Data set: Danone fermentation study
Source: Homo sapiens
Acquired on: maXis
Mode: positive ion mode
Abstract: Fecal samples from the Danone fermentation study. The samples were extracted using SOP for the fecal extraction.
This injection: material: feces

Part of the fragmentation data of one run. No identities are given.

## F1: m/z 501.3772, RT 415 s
m/z 132.9944 (0.01)
m/z 137.1059 (0.01)
m/z 158.9709 (0.01)
m/z 175.1455 (0.01)
m/z 177.1105 (0.01)
m/z 193.1163 (0.01)
m/z 221.1708 (0.01)
m/z 227.9687 (0.01)
m/z 233.0698 (0.01)
m/z 279.1965 (0.01)
m/z 285.1818 (0.02)
m/z 395.2279 (0.01)
m/z 435.9436 (0.01)
m/z 436.8133 (0.01)
m/z 485.3525 (0.01)
m/z 499.2957 (0.02)
m/z 499.3710 (0.14)
m/z 501.3776 (1.00)

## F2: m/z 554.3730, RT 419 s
m/z 115.0751 (0.01)
m/z 117.0905 (0.03)
m/z 131.0710 (0.02)
m/z 177.1136 (0.01)
m/z 186.1177 (0.02)
m/z 215.1414 (0.04)
m/z 244.1683 (0.01)
m/z 247.1525 (0.02)
m/z 249.2820 (0.02)
m/z 273.6945 (0.01)
m/z 283.1583 (0.01)
m/z 284.8980 (0.01)
m/z 307.1490 (0.01)
m/z 389.2633 (0.02)
m/z 410.2674 (0.01)
m/z 552.3289 (0.02)
m/z 552.6873 (0.01)
m/z 554.3737 (1.00)

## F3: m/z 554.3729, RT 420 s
m/z 107.0820 (0.01)
m/z 109.1023 (0.01)
m/z 153.1287 (0.01)
m/z 175.1375 (0.02)
m/z 186.1195 (0.02)
m/z 273.1874 (0.01)
m/z 389.2490 (0.02)
m/z 395.2249 (0.02)
m/z 451.2710 (0.01)
m/z 516.2953 (0.01)
m/z 517.4086 (0.01)
m/z 524.2083 (0.02)
m/z 527.8209 (0.01)
m/z 528.4956 (0.01)
m/z 537.4019 (0.01)
m/z 544.2305 (0.01)
m/z 546.9432 (0.01)
m/z 554.3738 (1.00)

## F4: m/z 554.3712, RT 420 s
m/z 117.0936 (0.04)
m/z 128.9525 (0.01)
m/z 157.1245 (0.01)
m/z 186.1210 (0.04)
m/z 198.9630 (0.01)
m/z 215.1439 (0.03)
m/z 233.1655 (0.02)
m/z 289.1812 (0.01)
m/z 302.7018 (0.01)
m/z 337.1001 (0.02)
m/z 420.7688 (0.01)
m/z 483.7825 (0.01)
m/z 546.8635 (0.01)
m/z 546.9584 (0.02)
m/z 551.6207 (0.01)
m/z 552.3517 (0.02)
m/z 552.3941 (0.02)
m/z 554.3735 (1.00)

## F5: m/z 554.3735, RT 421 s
m/z 89.0632 (0.02)
m/z 118.0927 (0.01)
m/z 123.1166 (0.01)
m/z 157.0999 (0.02)
m/z 176.0850 (0.02)
m/z 186.1204 (0.02)
m/z 207.1667 (0.01)
m/z 239.0876 (0.01)
m/z 283.2537 (0.02)
m/z 313.1149 (0.01)
m/z 382.4240 (0.01)
m/z 448.2944 (0.01)
m/z 453.9493 (0.01)
m/z 454.3482 (0.02)
m/z 551.3646 (0.02)
m/z 551.6261 (0.02)
m/z 552.3607 (0.02)
m/z 554.3730 (1.00)

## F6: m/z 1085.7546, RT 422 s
m/z 183.0959 (0.04)
m/z 219.1108 (0.03)
m/z 239.1242 (0.04)
m/z 276.1452 (0.04)
m/z 352.9024 (0.05)
m/z 365.1392 (0.05)
m/z 368.6986 (0.04)
m/z 404.2103 (0.05)
m/z 484.8339 (0.04)
m/z 545.2855 (0.05)
m/z 640.3434 (0.04)
m/z 871.0822 (0.04)
m/z 1002.1547 (0.04)
m/z 1016.2311 (0.04)
m/z 1056.6683 (0.04)
m/z 1057.4298 (0.04)
m/z 1081.7424 (0.04)
m/z 1085.7517 (1.00)

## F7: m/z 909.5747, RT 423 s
m/z 157.1057 (0.05)
m/z 222.8912 (0.05)
m/z 226.9508 (0.05)
m/z 431.2702 (0.05)
m/z 527.2516 (0.05)
m/z 630.0118 (0.05)
m/z 688.4948 (0.05)
m/z 733.5848 (0.06)
m/z 775.3489 (0.07)
m/z 806.5368 (0.05)
m/z 863.5665 (0.16)
m/z 864.5870 (0.06)
m/z 905.4905 (0.07)
m/z 905.5531 (0.09)
m/z 906.0144 (0.12)
m/z 906.4728 (0.05)
m/z 907.5535 (0.22)
m/z 909.5674 (1.00)

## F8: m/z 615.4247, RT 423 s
m/z 164.1195 (0.07)
m/z 201.1097 (0.06)
m/z 211.1699 (0.07)
m/z 230.1474 (0.06)
m/z 249.0508 (0.08)
m/z 267.9507 (0.06)
m/z 322.8781 (0.08)
m/z 365.1341 (0.07)
m/z 368.2338 (0.06)
m/z 385.0786 (0.08)
m/z 410.3099 (0.07)
m/z 491.2943 (0.07)
m/z 596.3552 (0.08)
m/z 611.9636 (0.11)
m/z 612.4035 (0.07)
m/z 612.8720 (0.07)
m/z 613.4514 (0.08)
m/z 615.4295 (1.00)

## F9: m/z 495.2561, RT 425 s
m/z 95.0837 (0.05)
m/z 156.9871 (0.05)
m/z 158.9640 (0.07)
m/z 165.0750 (0.06)
m/z 197.2036 (0.09)
m/z 219.2092 (0.06)
m/z 232.0675 (0.05)
m/z 239.1485 (0.09)
m/z 251.0471 (0.12)
m/z 305.1711 (0.06)
m/z 383.1253 (0.22)
m/z 384.1296 (0.06)
m/z 398.2966 (0.08)
m/z 415.3208 (0.06)
m/z 439.1899 (0.17)
m/z 451.4308 (0.07)
m/z 479.3954 (0.17)
m/z 495.2569 (1.00)

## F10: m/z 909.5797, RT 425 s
m/z 164.9274 (0.05)
m/z 255.0595 (0.05)
m/z 261.2264 (0.04)
m/z 324.8287 (0.05)
m/z 325.1926 (0.04)
m/z 499.3023 (0.05)
m/z 569.0603 (0.04)
m/z 749.0180 (0.05)
m/z 777.8146 (0.05)
m/z 863.5807 (0.09)
m/z 864.0340 (0.05)
m/z 877.4953 (0.04)
m/z 905.5076 (0.18)
m/z 905.6469 (0.12)
m/z 906.0089 (0.17)
m/z 906.1300 (0.06)
m/z 907.5543 (0.10)
m/z 909.5789 (1.00)

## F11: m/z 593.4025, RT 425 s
m/z 196.0695 (0.03)
m/z 202.9305 (0.03)
m/z 247.2089 (0.03)
m/z 249.1521 (0.03)
m/z 262.9220 (0.05)
m/z 310.2972 (0.03)
m/z 331.1660 (0.03)
m/z 336.0822 (0.04)
m/z 485.7910 (0.03)
m/z 568.6296 (0.04)
m/z 589.4286 (0.12)
m/z 590.2248 (0.03)
m/z 590.2487 (0.03)
m/z 590.4330 (1.00)
m/z 590.8741 (0.05)
m/z 591.3102 (0.12)
m/z 591.4321 (0.31)
m/z 593.4047 (0.63)

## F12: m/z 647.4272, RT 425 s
m/z 228.8975 (0.03)
m/z 232.0655 (0.03)
m/z 234.9930 (0.03)
m/z 331.1972 (0.04)
m/z 337.1055 (1.00)
m/z 338.1144 (0.09)
m/z 373.2212 (0.04)
m/z 451.2223 (0.04)
m/z 555.0590 (0.03)
m/z 561.1875 (0.03)
m/z 622.3140 (0.03)
m/z 644.4080 (0.04)
m/z 645.3579 (0.04)
m/z 645.4521 (0.09)
m/z 645.6802 (0.05)
m/z 645.8438 (0.03)
m/z 645.9069 (0.05)
m/z 647.4355 (0.40)
